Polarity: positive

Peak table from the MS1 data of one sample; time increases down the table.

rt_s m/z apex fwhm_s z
974 565.561 2.0e1 5 -
974 704.685 1.3e1 4 -
974 607.582 2.1e1 7 -
974 581.592 2.0e1 9 -
974 540.548 2.0e1 3 -
974 136.020 1.7e1 6 -
974 570.475 1.3e1 4 -
975 413.272 2.0e1 7 -
975 508.485 1.9e1 11 -
975 145.958 1.8e1 9 -
975 561.522 1.5e1 5 -
975 521.488 1.1e1 5 -
975 115.967 1.1e1 5 -
975 113.960 8.1e0 7 -
975 140.996 3.6e1 3 -
975 510.504 2.2e1 3 -
975 520.479 1.5e1 6 -
975 567.572 1.4e1 5 -
975 310.305 1.0e1 3 -
976 576.539 3.8e1 5 -
976 596.603 2.7e1 7 -
976 103.957 2.6e1 20 -
976 223.987 2.6e1 4 -
976 100.013 1.8e1 13 -
976 157.087 1.6e1 4 -
976 715.189 1.5e1 6 -
976 608.598 3.8e1 10 -
976 566.547 3.2e1 5 -
976 570.584 1.8e1 8 -
977 552.549 3.6e1 4 -
977 147.931 1.0e1 3 -
977 536.522 3.1e1 9 -
977 636.638 3.0e1 9 -
977 406.328 2.2e1 4 -
977 672.624 2.0e1 4 -
977 595.607 1.7e1 6 -
977 480.455 1.0e1 4 -
978 556.574 1.8e1 5 -
978 547.507 9.1e0 5 -
978 673.665 9.1e0 8 -
978 662.645 2.2e1 4 -
978 577.534 1.9e1 5 -
978 583.595 1.5e1 6 -
978 927.252 1.5e1 5 -
978 241.884 1.2e1 5 -
979 648.639 2.9e1 7 -
979 560.527 1.2e1 5 -
979 142.987 1.1e1 3 -
979 564.540 3.7e1 7 -
979 554.556 3.1e1 10 -
979 621.618 2.2e1 3 -
979 413.282 2.1e1 5 -
979 223.993 2.1e1 4 -
979 136.024 2.0e1 15 -
979 522.502 1.9e1 3 -
979 498.506 1.6e1 6 -
979 684.600 1.2e1 6 -
979 482.476 1.0e1 4 -
979 468.447 1.0e1 4 -
979 187.125 6.1e0 5 -
980 105.955 1.5e1 15 -
980 575.403 1.3e1 4 -
980 928.247 1.2e1 5 -
980 533.490 1.0e1 9 -
980 315.180 6.1e0 4 -
980 182.969 3.7e1 7 -
980 182.193 2.8e1 6 -
980 715.192 1.5e1 2 -
980 598.634 1.1e1 6 -
981 604.572 3.3e1 3 -
981 662.657 2.9e1 6 -
981 565.551 1.8e1 3 -
981 528.546 1.1e1 7 -
981 143.958 3.5e1 4 -
981 576.550 3.2e1 11 -
981 243.893 3.1e1 4 -
981 634.627 2.4e1 5 -
981 664.665 2.0e1 7 -
981 215.131 1.6e1 4 -
982 520.488 1.6e1 4 -
982 693.722 6.1e0 4 -
982 590.565 2.5e1 3 -
982 591.556 2.1e1 5 -
982 547.503 1.5e1 3 -
982 229.144 1.3e1 11 -
982 112.085 1.3e1 3 -
982 881.629 9.3e0 2 -
983 582.590 3.3e1 10 -
983 616.568 2.8e1 7 -
983 660.621 2.4e1 11 1
983 614.557 1.7e1 5 -
983 609.610 1.5e1 6 -
983 113.013 1.2e1 6 -
983 171.150 8.1e0 3 -
983 513.529 7.1e0 4 -
983 149.025 1.7e1 12 -
983 259.146 1.5e1 4 -
983 795.533 6.1e0 4 -
984 588.560 2.0e1 3 -
984 567.564 2.0e1 4 -
984 556.586 1.6e1 6 -
984 393.289 8.2e0 6 -
984 575.523 2.1e1 7 -
984 145.957 1.4e1 7 -
984 488.368 6.1e0 4 -
985 574.525 2.1e1 6 -
985 679.682 1.2e1 4 -
985 592.576 3.4e1 4 -
985 596.613 3.0e1 5 -
985 140.996 2.7e1 7 -
985 540.553 2.7e1 3 -
985 111.521 2.0e1 9 -
985 640.597 1.3e1 7 -
986 552.548 3.9e1 4 -
986 524.511 2.7e1 5 -
986 110.019 1.6e1 8 -
986 522.500 1.4e1 2 -
986 149.932 1.2e1 5 -
986 677.651 1.1e1 2 -
986 113.017 1.0e1 5 -
986 715.193 1.0e1 4 -
986 518.453 9.1e0 6 -
986 173.079 7.1e0 7 -
987 603.560 1.1e1 3 -
987 583.503 8.4e0 5 -
987 273.164 3.0e1 6 -
987 632.596 2.6e1 7 -
987 644.614 1.7e1 3 -
987 186.978 1.5e1 4 -
987 614.180 1.1e1 5 -
987 228.197 1.0e1 4 -
988 406.319 2.5e1 6 -
988 112.084 1.2e1 9 -
988 666.682 1.2e1 3 -
988 496.491 1.0e1 4 -
988 684.643 1.0e1 6 -
988 618.592 3.0e1 6 -
988 217.108 2.4e1 4 -
988 616.584 2.0e1 6 -
988 702.696 1.2e1 5 -
989 566.570 3.1e1 7 -
989 630.576 1.7e1 5 -
989 532.481 1.2e1 5 -
989 667.589 5.4e0 4 -
989 622.624 3.2e1 7 -
989 552.539 3.1e1 6 -
989 597.613 1.4e1 6 -
989 587.542 7.5e0 4 -
989 728.662 7.1e0 4 -
990 413.280 2.3e1 4 -
990 243.891 1.8e1 7 -
990 606.590 3.4e1 16 -
990 143.958 2.6e1 7 -
990 624.631 2.3e1 9 -
990 556.596 1.0e1 3 -
990 544.482 9.6e0 5 -
990 640.209 9.1e0 5 -
990 500.504 9.1e0 4 -
990 113.966 7.8e0 4 -
990 527.504 6.1e0 5 -
990 228.185 5.1e0 4 -
991 594.584 3.5e1 6 1
991 184.984 2.9e1 5 -
991 229.142 1.4e1 4 -
991 619.439 1.0e1 4 -
991 576.538 2.7e1 7 -
991 494.462 1.4e1 6 -
991 391.280 1.3e1 4 -
991 136.022 1.0e1 4 -
991 124.084 7.1e0 4 -
991 497.491 6.1e0 3 -
992 596.601 2.6e1 3 -
992 186.988 1.4e1 2 -
992 698.657 7.3e0 3 -
992 636.648 2.9e1 4 -
992 215.129 2.1e1 6 -
992 650.640 1.8e1 4 -
992 574.534 1.7e1 5 -
992 626.212 1.5e1 5 -
992 656.610 1.2e1 4 -
993 588.548 1.8e1 5 -
993 677.683 1.1e1 4 -
993 113.020 9.1e0 6 -
993 284.910 7.1e0 8 -
993 592.585 3.8e1 6 -
993 581.567 2.7e1 5 -
993 406.329 2.6e1 4 -
993 616.570 2.5e1 5 -
993 664.652 1.8e1 6 -
993 623.640 1.6e1 6 -
993 539.529 1.5e1 8 -
994 665.680 1.0e1 4 -
994 622.628 3.1e1 12 -
994 506.457 1.2e1 11 -
994 470.467 1.1e1 5 -
995 147.935 1.5e1 5 -
995 602.566 1.9e1 4 -
995 633.593 1.6e1 8 -
995 507.460 1.4e1 3 -
995 652.673 1.4e1 4 -
